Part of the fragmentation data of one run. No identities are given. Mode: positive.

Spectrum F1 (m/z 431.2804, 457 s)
Peak m/z:
431.2796 311.2918 226.9486 158.9604 90.9770
INTENSITY:
1000 130 61 84 58

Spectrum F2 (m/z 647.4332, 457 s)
Peak m/z:
647.4337 190.9226
INTENSITY:
1000 25

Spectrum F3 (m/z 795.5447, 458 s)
Peak m/z:
795.5447 226.9496
INTENSITY:
1000 7

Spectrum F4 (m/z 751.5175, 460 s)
Peak m/z:
751.5177 226.9529
INTENSITY:
1000 12

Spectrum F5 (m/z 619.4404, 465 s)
Peak m/z:
619.4401 558.0190 540.0064 477.9903 475.9959 455.9890 415.9728 413.9741 393.9717 331.9543
INTENSITY:
1000 78 230 95 53 45 29 33 46 29

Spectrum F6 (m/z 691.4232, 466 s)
Peak m/z:
691.4246 519.2682 437.1930 232.9013 226.9489 216.9247 158.9610 90.9784
INTENSITY:
1000 67 79 59 244 85 146 56

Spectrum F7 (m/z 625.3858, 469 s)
Peak m/z:
625.3845 623.0318 622.0287 558.0175 540.0067 477.9901
INTENSITY:
47 241 1000 44 129 46

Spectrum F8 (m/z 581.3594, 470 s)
Peak m/z:
581.3575 307.2590 200.9501
INTENSITY:
1000 21 12

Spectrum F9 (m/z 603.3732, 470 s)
Peak m/z:
603.3730 537.8323 264.9323 216.9241 200.9523
INTENSITY:
1000 34 35 34 76

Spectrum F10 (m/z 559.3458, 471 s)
Peak m/z:
559.3452 307.2624 216.9236 158.9631
INTENSITY:
1000 9 9 10

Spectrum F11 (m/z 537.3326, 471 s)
Peak m/z:
537.3320 534.3930 307.2652 200.9545 135.1169 132.9872 128.9527 109.1005 90.9771 89.0598
INTENSITY:
1000 8 24 10 7 8 7 7 6 11

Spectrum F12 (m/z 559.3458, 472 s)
Peak m/z:
559.3447 307.2617 288.9293 158.9682 82.9422
INTENSITY:
1000 26 15 15 14

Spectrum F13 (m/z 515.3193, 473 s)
Peak m/z:
515.3184 308.2675 307.2614 128.9540
INTENSITY:
1000 9 18 9

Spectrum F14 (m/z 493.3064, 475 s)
Peak m/z:
493.8058 493.3052
INTENSITY:
492 1000

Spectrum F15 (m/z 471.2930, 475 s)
Peak m/z:
471.2932 200.9545 89.0600
INTENSITY:
1000 225 93

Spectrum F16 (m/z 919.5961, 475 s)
Peak m/z:
919.5955 644.0161 308.2642 304.2649 226.9514
INTENSITY:
1000 8 6 7 5

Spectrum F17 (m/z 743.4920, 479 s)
Peak m/z:
743.4922 200.9534
INTENSITY:
1000 8

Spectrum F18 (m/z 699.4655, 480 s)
Peak m/z:
699.4655 226.9518
INTENSITY:
1000 10

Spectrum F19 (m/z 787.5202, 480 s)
Peak m/z:
787.5155 446.9155 378.9128 310.9300 264.9286 226.9513
INTENSITY:
1000 59 85 116 46 62

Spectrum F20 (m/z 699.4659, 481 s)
Peak m/z:
699.4658 420.2549 419.2559 226.9525 158.9642 140.0662 90.9805
INTENSITY:
1000 7 12 20 13 6 6

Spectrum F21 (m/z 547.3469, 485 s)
Peak m/z:
547.3451 307.2630 284.2656 283.2643 216.9252
INTENSITY:
1000 16 15 39 26

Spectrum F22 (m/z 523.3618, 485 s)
Peak m/z:
523.3597 284.2686 283.2611 200.9543
INTENSITY:
1000 32 122 22

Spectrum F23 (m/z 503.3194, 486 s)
Peak m/z:
503.3184 501.3702 284.2686 283.2619 128.9526
INTENSITY:
1000 21 21 62 31

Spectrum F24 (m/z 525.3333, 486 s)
Peak m/z:
525.3325 523.3604 522.5969 283.2674 200.9510 128.9528
INTENSITY:
1000 544 44 64 37 35

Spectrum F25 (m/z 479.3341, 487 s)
Peak m/z:
479.3357 284.2613 283.2629 89.0563
INTENSITY:
1000 163 549 159

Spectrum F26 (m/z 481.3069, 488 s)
Peak m/z:
481.3070 479.3330 284.2637 283.2636
INTENSITY:
1000 58 20 56

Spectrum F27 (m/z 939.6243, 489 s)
Peak m/z:
939.6264 336.9267 226.9537 200.9529 158.9628 133.0876
INTENSITY:
1000 35 88 57 56 28

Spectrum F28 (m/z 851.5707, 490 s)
Peak m/z:
851.5704 284.2671 200.9534
INTENSITY:
1000 6 7

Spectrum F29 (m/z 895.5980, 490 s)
Peak m/z:
895.5978 294.9450 283.2632 226.9523 216.9276 200.9532 158.9603
INTENSITY:
1000 14 16 77 24 20 13

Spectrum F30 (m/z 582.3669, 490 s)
Peak m/z:
582.3668 309.2758 200.9512 158.9628 128.9569
INTENSITY:
1000 28 17 18 33

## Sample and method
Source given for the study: Marine Sediment
Acquired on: impact
Method: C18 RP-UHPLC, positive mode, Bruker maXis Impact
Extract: 50% methanol
Material: marine reef sediment
Dataset: SEED Sediment Samples Dec 2018
